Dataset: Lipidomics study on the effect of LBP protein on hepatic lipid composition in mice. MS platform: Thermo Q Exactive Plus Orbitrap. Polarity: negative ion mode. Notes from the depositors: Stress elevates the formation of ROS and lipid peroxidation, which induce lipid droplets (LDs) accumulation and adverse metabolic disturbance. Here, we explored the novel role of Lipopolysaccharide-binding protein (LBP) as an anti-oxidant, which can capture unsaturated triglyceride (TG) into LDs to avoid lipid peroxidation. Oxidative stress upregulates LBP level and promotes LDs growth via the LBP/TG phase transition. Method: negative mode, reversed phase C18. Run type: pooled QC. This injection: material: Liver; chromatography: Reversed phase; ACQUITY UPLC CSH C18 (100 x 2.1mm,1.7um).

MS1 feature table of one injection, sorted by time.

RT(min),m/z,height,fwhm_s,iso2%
12.46,846.5981,3.4e5,7,-
12.46,682.5264,1.8e5,10,-
12.46,790.5339,1.6e5,23,-
12.46,784.5809,1.6e5,7,-
12.46,841.6549,1.5e5,7,-
12.46,822.5962,1.2e5,11,-
12.46,792.5876,9.6e4,6,-
12.46,699.4741,9.3e4,86,-
12.46,224.9109,9.1e4,8,-
12.46,309.1688,8.7e4,39,-
12.46,219.0855,8.0e4,56,-
12.48,910.6496,5.4e5,8,27
12.48,977.5835,5.3e5,8,28
12.48,1686.2983,4.1e5,8,56
12.48,913.5606,3.6e5,10,-
12.48,945.6366,2.2e5,8,53
12.48,281.1739,7.7e4,33,-
12.50,700.6047,6.5e5,7,-
12.50,961.6119,5.3e5,10,-
12.50,870.6628,4.0e5,7,-
12.50,976.5789,2.2e5,10,-
12.50,764.5183,1.9e5,15,-
12.50,738.5038,1.6e5,18,-
12.50,221.1528,1.5e5,19,-
12.50,1045.5715,1.4e5,8,-
12.50,1755.2841,1.3e5,7,-
12.50,811.5280,1.0e5,41,-
12.50,844.6021,1.0e5,14,-
12.50,257.1377,1.0e5,76,-
12.52,709.5394,7.2e5,7,-
12.52,665.5322,7.1e5,7,-
12.52,889.6130,3.3e5,10,-
12.52,236.1035,2.1e5,17,-
12.52,1029.6003,1.7e5,11,-
12.52,294.1771,1.7e5,19,-
12.52,208.0631,1.3e5,11,-
12.52,973.5870,1.0e5,7,-
12.55,1035.6172,4.2e5,10,21
12.55,655.5044,3.1e5,5,-
12.55,708.5436,2.0e5,7,-
12.55,957.6014,1.8e5,5,-
12.55,258.9140,1.6e5,20,-
12.55,750.5770,9.9e4,5,-
12.57,844.6472,8.5e5,7,-
12.57,638.5696,7.4e5,5,-
12.57,235.9242,6.4e5,68,-
12.57,763.6055,4.6e5,5,16
12.57,1103.6027,1.9e5,7,-
12.57,805.5770,1.5e5,33,-
12.57,1207.7977,1.2e5,5,-
12.57,983.6115,1.2e5,8,-
12.57,1097.5854,1.2e5,7,-
12.57,1171.5907,1.0e5,7,-
12.57,361.1611,8.9e4,12,-
12.57,1025.5875,7.9e4,7,-
12.57,239.9476,7.6e4,11,-
12.59,993.6460,6.4e5,8,-
12.59,912.6689,4.5e5,7,21
12.59,1061.6328,3.2e5,7,-
12.59,855.5911,1.2e5,14,-
12.59,1003.6003,1.2e5,7,-
12.59,626.5698,1.2e5,7,-
12.59,1055.6170,1.1e5,5,-
12.59,939.5791,9.3e4,14,-
12.59,229.8725,8.9e4,14,-
12.62,769.6188,2.7e5,8,-
12.62,642.5468,1.9e5,7,-
12.62,1129.6195,1.7e5,7,-
12.62,987.6298,1.3e5,7,-
12.62,1123.6013,7.6e4,5,-
12.62,1051.5970,7.6e4,8,-
12.66,696.6111,3.0e5,7,-
12.66,954.6373,2.9e5,7,-
12.66,824.5753,2.7e5,7,-
12.66,876.6743,2.3e5,6,-
12.66,778.5174,1.8e5,7,-
12.66,726.5525,1.7e5,6,-
12.66,1022.6251,1.3e5,6,-
12.66,898.5267,9.1e4,6,-
12.66,735.5551,9.0e4,7,-
12.68,908.5563,6.9e5,8,-
12.68,326.9011,3.4e5,30,-
12.68,976.5428,3.4e5,8,-
12.68,866.5848,3.2e5,10,-
12.68,708.6109,2.7e5,7,-
12.68,367.9041,2.7e5,28,-
12.68,814.5535,2.6e5,7,-
12.68,743.6041,2.4e5,7,-
12.68,1044.5303,1.9e5,6,-
12.68,698.5056,1.8e5,6,-
12.68,1163.7451,1.6e5,12,-
12.68,934.5742,1.6e5,8,-
12.68,830.5406,1.5e5,6,-
12.68,882.5408,1.1e5,6,-
12.68,753.4724,1.1e5,6,-
12.68,902.5449,1.1e5,7,-
12.68,706.5943,1.0e5,18,-
12.68,1112.5160,1.0e5,6,-
12.68,986.4985,9.2e4,7,-
12.68,524.8454,8.7e4,23,-
